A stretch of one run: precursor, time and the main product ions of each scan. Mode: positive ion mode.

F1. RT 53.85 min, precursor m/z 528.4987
abundant [above 20% of base peak]: 88.0901, 102.1231, 103.0870, 103.9931, 183.9710, 369.4380
less abundant [5-20%]: 58.9990, 74.0050, 127.1180, 211.2050, 355.1281, 400.7260, 457.3531, 485.0090, 512.2420
low abundance [below 5%]: 185.0911, 356.4370, 376.8651

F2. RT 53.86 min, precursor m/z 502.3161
abundant [above 20% of base peak]: 88.0680
less abundant [5-20%]: 73.9370, 102.0221, 359.4021, 469.3390, 484.3391
low abundance [below 5%]: 56.9211, 74.9470, 318.1350

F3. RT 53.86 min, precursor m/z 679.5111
abundant [above 20% of base peak]: 102.1070, 209.1561, 326.1750, 435.3460, 452.4380, 606.1840, 661.4451
less abundant [5-20%]: 95.1220, 134.9591, 146.0580, 184.0560, 185.9400, 209.9460, 271.9510, 284.3250, 297.1770, 325.1420, 336.1390, 343.7400, 368.9730, 372.0101, 428.2410, 435.6991, 441.4000, 471.2631, 471.9350, 540.0110, 556.0850, 557.9120, 619.0950, 619.5100, 630.0140, 637.4880
low abundance [below 5%]: 71.0480, 386.4760, 388.2141

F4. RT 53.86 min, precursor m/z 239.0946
abundant [above 20% of base peak]: 57.0310, 73.0160, 73.9590, 83.0280, 90.9910, 102.9851, 158.1150, 163.0440, 166.0871, 184.0760, 222.0410
less abundant [5-20%]: 44.9791, 45.9200, 59.9010, 66.9790, 69.0201, 71.9981, 81.0100, 88.9870, 92.0350, 95.0361, 100.1361, 102.0780, 109.0900, 110.0580, 125.0120, 130.0671, 134.0061, 142.0100, 156.0140, 166.9541, 169.9220, 180.1610, 198.1490, 212.1400, 225.1920

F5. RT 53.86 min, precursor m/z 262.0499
abundant [above 20% of base peak]: 99.0370, 158.8801, 178.0010, 220.0770
less abundant [5-20%]: 56.9950, 100.0760, 120.9641, 125.0600, 133.8421, 146.0131, 160.1150, 160.8030, 173.8920, 174.2221, 179.8030, 181.1221, 186.9450, 201.9131, 203.9440, 214.2150, 218.1031, 219.1940, 244.9611
low abundance [below 5%]: 59.0850, 82.0490, 104.0321, 115.0140, 118.1440, 173.0700, 212.7920, 213.8440, 216.1470, 217.0360

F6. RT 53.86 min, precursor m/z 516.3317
abundant [above 20% of base peak]: 88.0910, 89.1160, 355.3021
less abundant [5-20%]: 119.0251, 132.8560, 215.0830, 216.9730, 265.9350, 327.3550, 359.9490, 363.2320, 370.2931, 386.7700, 498.3410
low abundance [below 5%]: 246.1611, 264.2880, 344.8351, 415.1611, 443.4030, 467.4500, 481.4191, 484.1410

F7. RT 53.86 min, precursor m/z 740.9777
abundant [above 20% of base peak]: 184.1041, 409.7610, 424.7171, 452.1730, 466.8990, 493.9160, 495.5320, 508.6910, 509.4720, 522.8560, 535.8140, 557.0430, 576.0310, 617.7861
less abundant [5-20%]: 71.0961, 219.0091, 381.8631, 388.6771, 451.7910, 466.0311, 474.5750, 478.0011, 480.8430, 507.7750, 508.1350, 509.0730, 509.9571, 511.4120, 572.7440, 578.9510, 589.2100, 618.1760, 695.1130, 698.6821, 722.8170, 723.2281

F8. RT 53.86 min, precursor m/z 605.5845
abundant [above 20% of base peak]: 95.0991, 299.2521, 346.3100, 570.6011, 570.9220, 605.5820
less abundant [5-20%]: 83.0721, 84.9930, 109.0580, 119.0181, 121.0301, 122.0490, 122.9471, 247.0860, 264.9980, 267.0381, 415.6561, 428.8191, 471.7701, 521.7510
low abundance [below 5%]: 144.8941, 146.8660, 176.8931, 184.1651, 271.9080, 285.3420, 345.9290, 372.9620, 439.2680, 470.9890, 472.8050, 487.8110, 533.6110, 541.7930, 547.9370, 588.3430

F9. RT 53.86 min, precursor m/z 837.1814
abundant [above 20% of base peak]: 102.1200
less abundant [5-20%]: 183.9651, 200.8890, 417.1270, 425.9180, 441.7780, 461.9471, 482.8701, 509.7290, 524.7421, 551.0840, 551.9380, 552.9310, 732.0341, 736.6560, 775.2760, 814.3030
low abundance [below 5%]: 142.0150, 170.8510, 185.0650, 251.0740, 302.2570, 357.1080, 385.6660, 419.0450, 444.0570, 458.1870, 532.3830, 551.6241, 573.1531, 586.8400

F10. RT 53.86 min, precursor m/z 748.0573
abundant [above 20% of base peak]: 88.0490, 102.0560, 624.7791, 625.1860
less abundant [5-20%]: 142.0890, 159.0670, 166.2160, 357.0230, 399.4120, 404.7460, 417.0560, 427.8490, 428.3220, 457.0080, 472.5590, 510.9010, 513.6130, 515.7300, 516.4030, 518.8960, 523.8430, 529.9180, 535.9880, 538.1740, 542.7101, 543.1650, 549.7470, 551.9930, 553.1240, 555.0540, 559.2820, 610.9540, 649.6260, 663.3530, 688.3180, 705.7770

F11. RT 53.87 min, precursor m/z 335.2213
abundant [above 20% of base peak]: 102.1160, 120.9530, 149.0340
less abundant [5-20%]: 56.9571, 70.9420, 81.0821, 81.9390, 88.9340, 95.0280, 99.0161, 108.9261, 113.9791, 117.9700, 123.0850, 129.0630, 135.0320, 142.0520, 151.1081, 175.1011, 177.1600, 187.1660, 217.1340, 219.9260, 241.2740, 273.2111, 275.1320, 279.1341, 285.9980, 293.3031, 317.1060
low abundance [below 5%]: 111.0971, 139.1531, 163.0241, 193.1650, 289.0510, 291.1571

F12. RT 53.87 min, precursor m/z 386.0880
abundant [above 20% of base peak]: 221.1510, 222.0700, 224.9530, 226.0020, 239.0680, 240.0520, 357.7180
less abundant [5-20%]: 73.0390, 74.0780, 90.9540, 92.0271, 99.0380, 148.9520, 149.9261, 167.0311, 219.1200, 226.9520, 227.9600, 245.1330, 262.7660, 281.9950, 295.1280, 296.0530, 296.3690, 299.0680, 299.8730, 300.2101
low abundance [below 5%]: 160.9950, 167.8370, 263.0970, 281.1771, 284.0870, 327.1440

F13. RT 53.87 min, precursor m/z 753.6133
abundant [above 20% of base peak]: 184.0690, 185.0211
less abundant [5-20%]: 186.0050

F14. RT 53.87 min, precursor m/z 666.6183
abundant [above 20% of base peak]: 369.3640
less abundant [5-20%]: 102.1110, 109.0720, 121.0300, 146.9831, 149.0260, 161.0270, 175.1160, 189.0571, 247.2390, 370.4100, 371.3110, 518.2090, 650.5350, 650.9060
low abundance [below 5%]: 74.1000, 81.0961, 135.1221, 137.1520, 235.2470, 243.1711, 257.2220, 517.0580, 637.6670

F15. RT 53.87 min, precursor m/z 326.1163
abundant [above 20% of base peak]: 58.9630, 241.9620
less abundant [5-20%]: 57.0491, 88.0711, 89.0431, 121.1321, 165.0600, 183.1761, 283.7930, 298.1561
low abundance [below 5%]: 86.0311, 175.0791

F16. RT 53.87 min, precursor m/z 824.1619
abundant [above 20% of base peak]: 87.9391, 102.1330, 184.0310, 525.9550, 552.8890, 584.9470
less abundant [5-20%]: 133.9720, 230.8010, 321.1060, 357.0610, 384.3290, 403.0140, 442.2160, 465.9030, 467.7950, 468.9170, 484.0240, 491.0660, 493.6700, 511.0580, 511.6861, 540.7970, 551.7580, 556.9111, 557.9630, 567.3561, 568.3460, 585.7410, 616.7190, 644.6880, 681.5070
low abundance [below 5%]: 284.1950, 509.9950, 535.3360, 552.5001, 615.4590

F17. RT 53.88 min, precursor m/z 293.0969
abundant [above 20% of base peak]: 101.1030, 122.9100, 148.9300
less abundant [5-20%]: 57.0250, 59.0270, 71.0410, 107.0050, 121.1481, 197.0010, 233.1370, 237.0850, 275.2291
low abundance [below 5%]: 116.9160

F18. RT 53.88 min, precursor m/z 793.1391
abundant [above 20% of base peak]: 102.1011, 183.9680, 315.1640, 550.8880
less abundant [5-20%]: 87.0740, 122.9220, 201.1100, 203.1561, 356.7850, 410.9640, 451.0970, 465.7341, 491.8800, 508.2790, 509.5651, 523.9300, 526.0030, 549.9070, 552.5670, 554.8380, 556.7330, 581.9640, 597.3420, 605.4960, 614.8140, 623.6851, 626.3430, 629.2690, 630.9631, 632.7360, 644.6340, 645.2150, 672.9370, 720.6780, 774.8940
low abundance [below 5%]: 545.7250

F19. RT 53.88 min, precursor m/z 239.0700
abundant [above 20% of base peak]: 56.9571, 73.0590, 89.0190, 91.0831, 221.0721
less abundant [5-20%]: 54.8921, 59.0180, 60.0040, 69.0200, 71.0431, 81.0250, 83.0151, 93.0980, 96.9990, 104.9750, 109.0920, 119.0310, 123.0460, 133.0280, 135.1200, 147.0330, 148.9250, 161.1391, 162.9680, 165.1621, 183.0670, 197.0791, 210.8031
low abundance [below 5%]: 66.9860, 85.0690, 151.0941, 155.1120, 157.0321, 178.9571, 203.0451

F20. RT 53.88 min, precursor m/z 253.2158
abundant [above 20% of base peak]: 54.9471, 57.0290, 68.9051, 71.0791, 81.0720, 83.0270, 97.0510, 98.9000, 109.0170, 123.0010, 141.0630, 179.1550, 197.1590, 225.2310, 228.8300, 229.1880, 235.1341, 236.1451
less abundant [5-20%]: 58.9850, 66.9201, 85.1130, 103.0120, 105.0140, 107.0731, 111.0231, 113.0500, 121.0781, 133.0391, 137.0260, 151.0810, 157.0380, 161.2061, 163.0231, 164.8860, 193.1131, 224.8551

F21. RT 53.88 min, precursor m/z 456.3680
abundant [above 20% of base peak]: 58.9220, 73.9621, 88.0810, 231.1241, 356.2750, 356.6820, 356.9950, 372.7491, 418.2791
less abundant [5-20%]: 59.8950, 69.0260, 85.0650, 117.0730, 139.8871, 147.1480, 149.0341, 152.9750, 165.0111, 169.0770, 174.8410, 224.1691, 242.9200, 264.0941, 267.0920, 284.7101, 288.0381, 295.2950, 333.9401, 344.0710, 354.9030, 373.3330, 377.9710, 406.1420, 420.4120, 438.0840, 438.4800

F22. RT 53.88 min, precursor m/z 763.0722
abundant [above 20% of base peak]: 88.0670, 184.1540, 205.8390, 286.1971, 619.8380, 621.7920
less abundant [5-20%]: 84.9810, 103.1080, 143.0490, 158.1420, 227.0980, 285.1450, 300.0401, 303.7770, 354.9610, 355.7890, 361.8770, 445.8621, 468.7320, 483.8610, 493.4820, 509.8110, 513.5050, 522.7840, 537.9350, 551.6730, 557.9741, 560.8331, 587.6510, 593.0690, 628.8400, 636.4730, 656.9570, 674.8760, 685.3201, 690.0320

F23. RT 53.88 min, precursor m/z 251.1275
abundant [above 20% of base peak]: 58.9380, 98.9270, 148.9510
less abundant [5-20%]: 57.0071, 95.0081, 120.0360, 152.0020, 153.0010, 233.1900
low abundance [below 5%]: 105.0810, 177.2000, 191.0130

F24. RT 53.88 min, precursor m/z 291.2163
abundant [above 20% of base peak]: 56.9610, 121.0620, 197.0930
less abundant [5-20%]: 58.9070, 68.8850, 99.0950, 104.9640, 107.1300, 108.9390, 115.0841, 118.9961, 123.0600, 127.0600, 136.9300, 147.0271, 149.1681, 173.2111, 179.0120, 185.1900, 199.2070, 203.0070, 233.2590, 235.1641, 273.2780
low abundance [below 5%]: 82.9520, 188.9621, 216.9610

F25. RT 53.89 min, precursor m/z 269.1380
abundant [above 20% of base peak]: 56.9381, 99.1030, 100.0870, 158.1620
less abundant [5-20%]: 69.0111, 71.0980, 88.0831, 97.1070, 103.0910, 112.1440, 141.8780, 168.0110, 200.0130, 228.1470
low abundance [below 5%]: 82.9750, 107.1391, 154.0741, 183.9940, 223.9961, 242.0450

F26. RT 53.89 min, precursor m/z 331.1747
abundant [above 20% of base peak]: 98.9410, 270.9531
less abundant [5-20%]: 54.9470, 57.0060, 70.9690, 72.9891, 88.0861, 91.0981, 92.1100, 96.9790, 117.1490, 149.0360, 177.0230, 228.8460, 229.1590, 313.1360
low abundance [below 5%]: 83.0390, 85.0071, 108.0880, 142.0890, 228.0150

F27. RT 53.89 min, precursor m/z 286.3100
abundant [above 20% of base peak]: 56.9230, 69.0230, 71.0360, 81.1151, 85.1131, 97.0081, 99.0350, 111.1500, 142.0120, 143.9530
less abundant [5-20%]: 70.0770, 82.8820, 84.0350, 88.0660, 95.9180, 108.9650, 124.0440, 124.9681, 136.8480, 143.0210, 145.0000, 147.1141, 152.9700, 158.0800, 173.0211, 184.0120, 192.2290, 195.1561, 201.9361, 209.8860, 215.8961, 233.2131, 243.9530, 258.2250, 268.1430, 269.7950

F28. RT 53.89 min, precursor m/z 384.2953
abundant [above 20% of base peak]: 56.8961, 58.9130, 69.0850, 70.9971, 87.9790, 97.0521, 102.0900, 303.3730, 324.1831, 338.1970, 356.7650
less abundant [5-20%]: 80.9500, 85.0190, 110.9201, 133.0880, 135.1690, 191.0210, 197.1140, 198.2421, 211.1201, 212.8690, 213.9910, 247.1470, 261.9480, 274.0781, 284.0870, 300.3741, 311.2881, 321.3900, 328.0651, 342.3360, 352.0840, 356.2331, 357.3070, 358.7820, 366.0581

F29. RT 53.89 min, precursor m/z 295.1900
abundant [above 20% of base peak]: 73.0251, 225.0150
less abundant [5-20%]: 91.0701, 227.0110
low abundance [below 5%]: 56.9721

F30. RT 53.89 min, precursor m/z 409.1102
abundant [above 20% of base peak]: 228.9850, 270.9481
less abundant [5-20%]: 101.0260, 230.9800, 352.7001

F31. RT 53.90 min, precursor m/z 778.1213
abundant [above 20% of base peak]: 102.1100, 428.6690, 443.7180, 470.8481, 513.1171, 516.7451, 544.9700, 718.0340
less abundant [5-20%]: 88.0940, 384.9571, 385.7950, 387.0431, 398.6670, 401.7751, 402.6730, 427.7210, 428.2810, 443.0521, 444.7951, 469.7581, 474.7940, 484.8090, 485.8560, 486.8950, 497.8141, 512.0070, 517.8060, 528.8251, 538.6680, 544.6201, 548.8860, 554.8051, 566.9601, 580.7930, 593.9300, 608.0341

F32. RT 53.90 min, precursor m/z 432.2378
abundant [above 20% of base peak]: 119.0431, 135.0000
less abundant [5-20%]: 68.9880, 88.1111, 99.1171, 102.1091, 120.0630, 359.9650, 362.0690, 374.0110, 414.0610, 415.0710, 432.2440
low abundance [below 5%]: 174.0810, 355.2050, 361.6730

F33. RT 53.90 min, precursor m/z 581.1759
abundant [above 20% of base peak]: 102.1231, 197.0830, 381.4460, 381.8960, 411.2530, 412.0280, 423.7600, 465.8730, 508.0131
less abundant [5-20%]: 100.9981, 198.0910, 223.1060, 254.8881, 317.1471, 353.4320, 353.8060, 358.2831, 380.6650, 396.2991, 397.3860, 397.8931, 410.9480, 412.4190, 438.8130, 464.7231, 480.7740, 497.9460, 507.5550, 511.3070, 523.4450, 525.6820, 526.3070, 539.9471, 540.2781, 549.9880, 550.3630

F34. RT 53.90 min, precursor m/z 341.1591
abundant [above 20% of base peak]: 56.9620, 73.0530, 73.9790, 91.0650, 91.9730, 99.0390, 100.0031, 325.9220
less abundant [5-20%]: 69.9260, 74.9761, 83.0470, 111.0650, 113.9981, 125.9590, 132.9621, 150.1190, 163.9410, 165.9681, 168.8180, 176.1470, 180.9260, 224.9180, 226.1601, 239.9650, 268.1150, 289.0851, 297.0130, 299.8501, 300.1630
low abundance [below 5%]: 189.1681, 200.9610, 207.2030, 235.0710, 282.3441

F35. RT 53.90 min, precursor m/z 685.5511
abundant [above 20% of base peak]: 359.0390, 570.4810, 570.9240
less abundant [5-20%]: 225.1260, 239.0611, 239.9130, 296.0520, 298.9801, 341.9990, 356.1410, 359.8760, 360.2510, 429.0630, 430.0431, 571.2260, 621.8630
low abundance [below 5%]: 73.0080, 94.8991, 150.0640, 220.9040, 227.0971, 447.6941, 527.8030

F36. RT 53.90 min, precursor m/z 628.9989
abundant [above 20% of base peak]: 354.7530, 355.2760, 369.4450, 369.7510, 396.7801, 439.1220, 480.7510
less abundant [5-20%]: 223.1780, 227.0390, 242.1741, 297.2060, 298.2300, 300.0680, 301.1930, 312.1230, 370.1551, 370.9600, 372.0750, 380.7530, 381.1490, 397.3110, 409.8020, 412.0911, 425.6580, 428.0420, 436.8651, 453.7981, 463.4760, 495.8891, 524.4431, 527.9750, 538.1071, 611.2820
low abundance [below 5%]: 352.8780, 355.9390, 426.9520

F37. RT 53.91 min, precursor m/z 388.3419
abundant [above 20% of base peak]: 57.0161, 101.0140, 111.0190, 129.0981, 147.0121
less abundant [5-20%]: 70.9800, 72.9370, 73.9240, 74.9681, 91.0811, 133.1090, 224.1161, 226.0051, 226.8520, 227.1730, 228.0750, 240.0160, 242.0550, 284.7110, 285.0620, 301.8160, 355.0140
low abundance [below 5%]: 151.0300, 167.0101, 225.0710, 241.1090, 371.3470

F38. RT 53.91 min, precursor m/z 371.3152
abundant [above 20% of base peak]: 72.9550, 90.9930, 110.9631, 284.9630, 286.9831, 357.1200
less abundant [5-20%]: 56.9060, 70.9930, 73.9870, 74.9650, 92.0051, 93.0460, 97.0530, 101.0130, 102.0980, 129.0951, 130.0590, 146.9141, 148.9720, 150.9411, 169.1100, 187.1640, 189.2301, 210.1701, 229.1701, 270.7971, 271.2321, 278.2031, 286.0620, 300.9500, 302.9581, 341.0150, 355.0860, 359.4300, 359.7410, 360.1221

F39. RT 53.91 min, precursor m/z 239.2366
abundant [above 20% of base peak]: 44.9091, 57.0150, 72.9631, 89.0350, 90.9790, 104.9970, 221.0550
less abundant [5-20%]: 54.9500, 58.8870, 69.0420, 70.9380, 81.0991, 83.0280, 95.0590, 97.0490, 109.1040, 119.1100, 123.0690, 125.1050, 133.0540, 137.0020, 149.0531, 151.0420, 161.0480, 163.0600, 165.0810, 210.9501, 221.9591
low abundance [below 5%]: 155.1700, 167.1671, 175.0581, 183.1650

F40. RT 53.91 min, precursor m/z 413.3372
abundant [above 20% of base peak]: 102.0790
less abundant [5-20%]: 55.9570, 57.0580, 74.0210, 83.0501, 85.0680, 87.9871, 100.9940, 111.0801, 115.0961, 129.0130, 146.8751, 148.9610, 245.0310, 295.3260, 301.0370, 307.0330, 329.0171, 353.1421, 355.8721, 357.8511, 370.0930, 385.7030
low abundance [below 5%]: 152.0600, 170.9670, 226.9130, 233.1120, 243.2731, 249.2641, 354.7160

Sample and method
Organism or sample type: Homo sapiens
Instrument: Orbitrap Eclipse
Run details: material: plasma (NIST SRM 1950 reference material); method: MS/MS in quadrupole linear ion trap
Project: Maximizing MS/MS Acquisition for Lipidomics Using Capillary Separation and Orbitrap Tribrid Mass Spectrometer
